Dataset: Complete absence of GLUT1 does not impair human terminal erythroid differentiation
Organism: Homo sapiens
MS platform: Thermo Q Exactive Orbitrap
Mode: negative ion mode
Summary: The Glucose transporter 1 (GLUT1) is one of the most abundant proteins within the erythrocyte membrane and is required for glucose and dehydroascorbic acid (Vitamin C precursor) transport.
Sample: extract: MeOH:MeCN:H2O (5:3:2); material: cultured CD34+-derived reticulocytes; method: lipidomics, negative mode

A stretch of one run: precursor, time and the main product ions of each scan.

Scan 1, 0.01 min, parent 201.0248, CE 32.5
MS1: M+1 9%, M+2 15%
59.0123	100
201.0247	16
157.0345	8
158.8918	5
159.0137	4

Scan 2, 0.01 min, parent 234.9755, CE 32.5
59.0123	100
207.9516	6
148.9375	4

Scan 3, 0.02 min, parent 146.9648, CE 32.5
61.9868	100

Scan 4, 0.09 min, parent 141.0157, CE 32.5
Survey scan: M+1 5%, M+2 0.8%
59.0123	100

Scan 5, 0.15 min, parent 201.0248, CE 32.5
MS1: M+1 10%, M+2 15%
59.0123	100
201.0247	12
157.0346	9
158.8918	5
99.9243	3

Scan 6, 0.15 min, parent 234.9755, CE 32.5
59.0123	100
207.9519	5
148.9377	4

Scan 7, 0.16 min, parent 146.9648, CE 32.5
61.9868	100

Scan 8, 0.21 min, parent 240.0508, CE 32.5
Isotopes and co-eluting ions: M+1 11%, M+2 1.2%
110.0233	100
128.0340	10

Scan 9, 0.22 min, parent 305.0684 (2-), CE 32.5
143.0450	100
128.0340	83
272.0877	34
74.0232	34
210.0882	29
179.0445	24
254.0779	20
146.0448	18
99.0550	18
160.0064	17
253.0465	17
237.0906	12
225.0536	12
165.0654	10
110.0236	10
184.9841	10
129.0376	10
92.0988	9
175.0163	9
97.0388	8
86.0232	7
96.9682	7

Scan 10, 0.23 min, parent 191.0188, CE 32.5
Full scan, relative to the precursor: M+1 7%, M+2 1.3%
111.0073	100
87.0073	45
85.0280	28
191.0189	13
129.0180	6
57.0331	5

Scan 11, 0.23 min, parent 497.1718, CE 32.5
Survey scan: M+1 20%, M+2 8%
237.0910	100
497.1715	4

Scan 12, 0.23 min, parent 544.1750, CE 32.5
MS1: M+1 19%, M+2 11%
237.0911	100
306.0760	26
143.0450	21
92.9265	19
128.0342	13
272.0879	13
210.0883	9
78.9573	8
254.0777	8
179.0455	7
92.0987	7
295.0487	6
160.0069	6
474.3291	6
487.1707	5
238.0945	5
92.1036	5
456.0452	5
219.0150	5
185.0579	4

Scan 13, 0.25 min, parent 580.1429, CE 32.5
92.9266	100
237.0907	99
238.0939	62
94.9236	51
92.0988	28
92.1038	23
307.3814	21
387.9964	21
239.2767	20
278.8224	18
94.1108	18

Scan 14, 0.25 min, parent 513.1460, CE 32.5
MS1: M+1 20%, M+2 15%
237.0910	100
94.9236	13
92.9266	10

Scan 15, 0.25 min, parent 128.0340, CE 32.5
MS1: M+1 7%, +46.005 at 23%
128.0340	100
82.0283	3
84.0439	1

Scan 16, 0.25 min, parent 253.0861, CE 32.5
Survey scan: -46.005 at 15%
106.9794	100
94.9236	73
79.9558	37
78.9575	13
96.9206	13
253.0869	13
209.0593	10
171.0052	10
89.0230	8
92.9265	7
80.9637	6
180.8584	5
140.0005	4

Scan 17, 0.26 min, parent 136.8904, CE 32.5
93.0331	100
136.8905	82
78.9575	36
93.0442	30
99.9244	3

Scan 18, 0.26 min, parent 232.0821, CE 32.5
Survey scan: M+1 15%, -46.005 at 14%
78.9576	100
232.0820	39
120.9792	22
84.0441	15
74.0234	9
153.1663	8
89.0225	8

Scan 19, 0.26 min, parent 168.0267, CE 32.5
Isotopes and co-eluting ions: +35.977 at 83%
88.0211	100
168.0267	81
100.0389	62
78.9576	18
80.9635	7
140.0317	7
98.0230	6
104.0161	5
109.9906	5
132.8669	4

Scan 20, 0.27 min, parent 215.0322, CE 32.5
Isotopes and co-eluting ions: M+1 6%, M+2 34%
116.9713	100
89.0231	43
59.0125	34
92.1042	31
92.0988	28
118.0494	21

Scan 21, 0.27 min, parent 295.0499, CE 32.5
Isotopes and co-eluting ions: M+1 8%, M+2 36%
237.0910	100
295.0498	12
79.9561	3

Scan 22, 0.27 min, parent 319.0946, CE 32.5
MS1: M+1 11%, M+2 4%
237.0910	100
79.9558	3

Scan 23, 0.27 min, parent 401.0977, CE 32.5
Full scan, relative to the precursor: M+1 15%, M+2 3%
237.0910	100
319.0945	5

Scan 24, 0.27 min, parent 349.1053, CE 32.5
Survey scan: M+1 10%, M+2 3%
237.0909	100
92.9266	32
94.9236	30
238.0942	9
96.9683	9
116.9710	8
237.1154	4
349.1059	3

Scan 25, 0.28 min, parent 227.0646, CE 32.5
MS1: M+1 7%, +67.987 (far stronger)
145.0607	100
127.0500	22
128.0340	8
145.0969	7
109.0394	4
125.0342	3

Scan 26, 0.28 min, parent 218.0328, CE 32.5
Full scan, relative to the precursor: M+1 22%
88.0389	100
146.0811	60
92.1009	13
71.0123	9
71.0490	8
55.9310	5

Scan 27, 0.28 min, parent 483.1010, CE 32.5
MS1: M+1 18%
237.0910	100
319.0940	8
141.0153	4

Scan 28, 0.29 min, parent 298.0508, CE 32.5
238.0943	100
118.0497	28
116.9711	27
240.0912	15
74.0233	15
133.9793	14
298.0487	11
117.9745	10
79.9560	9
78.9577	9
273.1040	7
157.9264	7
83.1000	7

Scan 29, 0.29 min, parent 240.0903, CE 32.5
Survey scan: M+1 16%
240.0898	100
59.0123	51
110.0233	43
60.0157	25
142.0185	14
81.9518	14
141.0157	7
89.0228	7
128.0336	5
224.0265	4
71.0122	4
92.1031	4
90.0265	3
195.9582	3
81.9597	3
55.8931	2

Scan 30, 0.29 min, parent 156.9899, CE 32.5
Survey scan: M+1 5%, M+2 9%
59.0123	100

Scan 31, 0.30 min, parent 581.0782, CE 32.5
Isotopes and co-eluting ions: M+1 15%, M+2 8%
237.0910	100
319.0939	18
141.0158	9
59.0124	6

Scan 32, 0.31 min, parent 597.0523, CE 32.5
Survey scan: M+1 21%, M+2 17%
237.0909	100
319.0945	23
141.0157	8
92.1012	7
237.1152	5
59.0123	5

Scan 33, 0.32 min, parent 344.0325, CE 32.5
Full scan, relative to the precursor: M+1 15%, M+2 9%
344.0330	100
128.0341	64
223.0127	59
197.0327	59
310.0461	55
165.9898	41
269.1642	40
338.2350	39
74.0229	33

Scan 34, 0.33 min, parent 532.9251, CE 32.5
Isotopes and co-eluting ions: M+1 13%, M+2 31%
141.0156	100
59.0123	72
237.0910	49
92.1006	40
116.9712	33
156.9896	31
238.9130	25
230.9401	23
92.9267	23
465.5438	20
444.3848	19
237.0677	16

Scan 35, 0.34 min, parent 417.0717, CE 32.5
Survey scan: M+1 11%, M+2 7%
237.0910	100
237.1152	4
92.1012	3

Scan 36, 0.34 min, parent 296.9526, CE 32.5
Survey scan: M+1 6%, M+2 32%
116.9711	100
237.0911	92
59.0123	15
239.0878	13
92.9266	6
141.0157	6
92.1001	4

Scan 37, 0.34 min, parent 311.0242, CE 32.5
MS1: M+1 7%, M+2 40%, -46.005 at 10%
237.0911	100
237.1156	4
79.9562	4

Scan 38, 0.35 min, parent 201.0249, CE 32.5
59.0124	100
78.9575	26
118.9681	17
201.0247	11
157.0346	7
159.0135	3

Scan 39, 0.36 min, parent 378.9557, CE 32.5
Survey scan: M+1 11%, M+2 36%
116.9711	100
59.0124	15
141.0156	13
237.0901	11
92.1013	8
115.1210	6
203.8883	5
79.9524	4

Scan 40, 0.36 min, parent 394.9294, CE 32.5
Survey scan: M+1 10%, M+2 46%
116.9713	100
141.0157	20
59.0123	11
136.8854	11
192.1985	10
69.8822	9

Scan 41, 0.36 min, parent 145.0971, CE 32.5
145.0970	100
127.0500	70
128.0340	33
84.0440	21
109.0393	21
101.0705	14
74.0232	12
125.0343	10
58.0284	6
82.0285	6
72.0075	5
86.0233	5
99.0548	4
98.0233	3

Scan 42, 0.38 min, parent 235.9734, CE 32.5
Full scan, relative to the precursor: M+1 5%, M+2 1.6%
59.0124	100
154.0108	8
154.0611	6
92.0999	5
191.9826	5
208.9491	4

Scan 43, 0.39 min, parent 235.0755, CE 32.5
59.0124	100
235.0755	47
190.0408	21
205.0640	20
92.9264	6
207.9519	6
79.9559	6
190.9851	4

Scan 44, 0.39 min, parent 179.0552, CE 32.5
96.9681	100
78.9575	27
59.0124	15
71.0123	7
179.0549	3

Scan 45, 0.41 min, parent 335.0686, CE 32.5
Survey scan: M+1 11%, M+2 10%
237.0910	100
235.0755	4
79.9558	3
237.1154	3

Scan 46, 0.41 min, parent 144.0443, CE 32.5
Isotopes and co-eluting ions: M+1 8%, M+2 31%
144.0443	100
61.9868	7
85.0281	1
58.0281	1
59.0124	1
111.9528	1
98.9061	1

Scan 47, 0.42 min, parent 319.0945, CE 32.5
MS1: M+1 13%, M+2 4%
237.0909	100

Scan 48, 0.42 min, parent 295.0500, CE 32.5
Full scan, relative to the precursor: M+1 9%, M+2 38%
237.0911	100
295.0503	10
237.0682	7
283.0550	4
223.8673	4
92.1015	4
198.9970	3
83.8876	3

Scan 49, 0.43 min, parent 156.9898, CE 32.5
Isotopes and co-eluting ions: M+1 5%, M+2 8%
59.0124	100

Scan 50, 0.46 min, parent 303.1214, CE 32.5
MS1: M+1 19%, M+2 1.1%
243.0997	100
221.1176	91
78.9575	41
166.9736	35
96.9684	23
184.9850	22
59.0124	17

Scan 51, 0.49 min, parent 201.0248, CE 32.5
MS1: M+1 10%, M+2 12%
59.0123	100
201.0247	19
157.0347	7
158.8924	4

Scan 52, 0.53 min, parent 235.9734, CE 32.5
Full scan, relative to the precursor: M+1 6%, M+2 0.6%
59.0124	100
191.9832	5
208.9498	5

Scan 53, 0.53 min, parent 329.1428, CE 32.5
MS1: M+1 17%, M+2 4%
329.1435	100
79.9558	40
299.1333	13
283.0714	6
107.9206	6
162.0068	5
101.9474	5
133.9128	5

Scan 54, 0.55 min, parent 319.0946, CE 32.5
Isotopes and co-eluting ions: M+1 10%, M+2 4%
237.0910	100
314.8821	6
107.9918	5
77.9588	5

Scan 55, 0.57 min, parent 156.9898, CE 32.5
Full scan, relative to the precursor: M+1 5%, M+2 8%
59.0124	100

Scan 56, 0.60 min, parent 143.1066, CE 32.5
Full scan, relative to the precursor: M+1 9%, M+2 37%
143.1066	100
85.0029	30
59.0124	13
61.0165	8
99.0802	6
115.9195	5
97.0644	4
125.0597	3
83.0492	2
103.0977	2
85.0278	1

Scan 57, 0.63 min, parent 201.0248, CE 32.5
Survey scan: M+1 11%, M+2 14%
59.0123	100
201.0249	15
157.0346	7
159.0135	4
158.8922	3

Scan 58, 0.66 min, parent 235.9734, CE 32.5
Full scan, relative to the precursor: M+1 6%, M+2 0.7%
59.0124	100
191.9833	9
208.9502	4

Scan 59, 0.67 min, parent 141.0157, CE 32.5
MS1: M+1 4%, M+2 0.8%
59.0123	100

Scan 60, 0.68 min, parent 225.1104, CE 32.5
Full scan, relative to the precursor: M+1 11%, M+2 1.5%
143.1065	100
59.0124	21
